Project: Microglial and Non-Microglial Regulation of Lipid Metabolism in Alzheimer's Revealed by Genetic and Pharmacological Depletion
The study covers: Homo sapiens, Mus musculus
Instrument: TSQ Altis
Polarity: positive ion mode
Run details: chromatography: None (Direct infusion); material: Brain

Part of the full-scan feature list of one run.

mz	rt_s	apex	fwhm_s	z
665.2	39	3.1e5	10	-
964.1	39	2.9e5	8	-
714.0	39	2.8e5	5	-
968.0	39	2.6e5	7	-
933.7	40	3.4e5	9	-
600.7	40	3.4e5	2	-
899.9	40	3.3e5	3	-
993.3	40	2.6e5	7	-
984.2	40	3.2e5	3	-
976.7	40	3.1e5	7	-
688.0	40	3.0e5	15	-
592.6	41	3.3e5	6	-
959.0	41	3.1e5	5	1
758.0	41	2.8e5	4	-
925.8	41	2.8e5	5	-
965.8	41	3.4e5	8	-
535.7	41	2.9e5	5	-
918.3	41	2.6e5	6	-
586.8	42	3.3e5	3	-
591.4	42	3.1e5	6	-
954.9	42	3.0e5	12	-
503.7	42	2.4e5	4	-
872.8	42	3.4e5	6	-
543.6	42	3.2e5	9	-
779.7	43	3.4e5	5	-
644.8	43	3.3e5	14	-
643.8	43	3.2e5	6	-
668.1	43	3.2e5	3	-
974.7	43	3.1e5	13	1
906.0	43	3.0e5	5	-
995.5	43	3.0e5	10	-
912.1	43	2.9e5	5	-
971.7	43	2.5e5	5	-
970.0	43	3.3e5	4	-
893.9	43	3.1e5	10	-
656.9	43	3.0e5	3	-
673.8	44	3.3e5	7	-
968.3	44	3.3e5	9	-
658.8	44	2.8e5	8	-
991.7	44	3.4e5	7	-
958.8	45	3.4e5	33	-
863.3	45	3.3e5	6	-
993.8	45	3.3e5	20	-
926.3	45	3.1e5	4	-
877.8	45	3.2e5	2	-
956.0	46	3.4e5	266	-
980.2	46	3.1e5	13	-
588.1	46	3.4e5	29	-
646.1	46	2.5e5	5	-
612.5	47	3.4e5	17	-
579.6	47	3.4e5	5	-
851.0	47	2.5e5	4	-
890.0	47	3.2e5	9	-
898.8	47	2.9e5	5	-
664.1	48	3.4e5	19	-
662.7	48	3.1e5	4	-
665.9	48	3.2e5	6	-
657.0	48	2.6e5	4	-
584.6	48	2.6e5	6	-
980.4	49	3.4e5	6	-
885.9	49	3.2e5	7	-
829.0	49	2.8e5	16	-
894.5	49	3.3e5	20	-
975.3	49	3.3e5	13	-
911.1	49	2.9e5	5	-
937.8	50	3.4e5	252	-
992.9	50	3.3e5	10	-
998.5	50	3.3e5	261	-
926.4	50	3.0e5	253	-
960.1	50	2.7e5	7	-
950.4	50	3.4e5	6	-
772.9	50	3.2e5	11	-
884.0	50	2.9e5	8	-
658.9	51	3.4e5	5	-
718.6	51	3.3e5	3	-
874.0	51	2.7e5	8	-
604.1	51	3.4e5	5	-
609.9	51	3.2e5	4	-
660.0	52	2.9e5	11	-
839.8	52	2.8e5	5	-
642.6	52	3.3e5	6	-
965.0	52	3.2e5	8	-
533.8	52	2.7e5	2	-
973.1	53	3.4e5	5	-
610.7	53	3.2e5	4	-
990.8	53	3.0e5	13	-
896.9	53	3.0e5	10	-
826.0	53	3.3e5	3	-
611.6	53	3.3e5	8	-
991.1	53	2.8e5	6	-
990.0	53	2.7e5	16	-
508.6	54	3.2e5	4	-
964.3	54	3.1e5	7	1
628.0	54	3.1e5	259	-
655.6	54	3.0e5	4	-
863.1	54	2.7e5	3	-
838.1	54	2.4e5	4	-
582.7	54	3.4e5	3	-
671.9	54	3.4e5	4	-
656.8	54	3.3e5	249	-
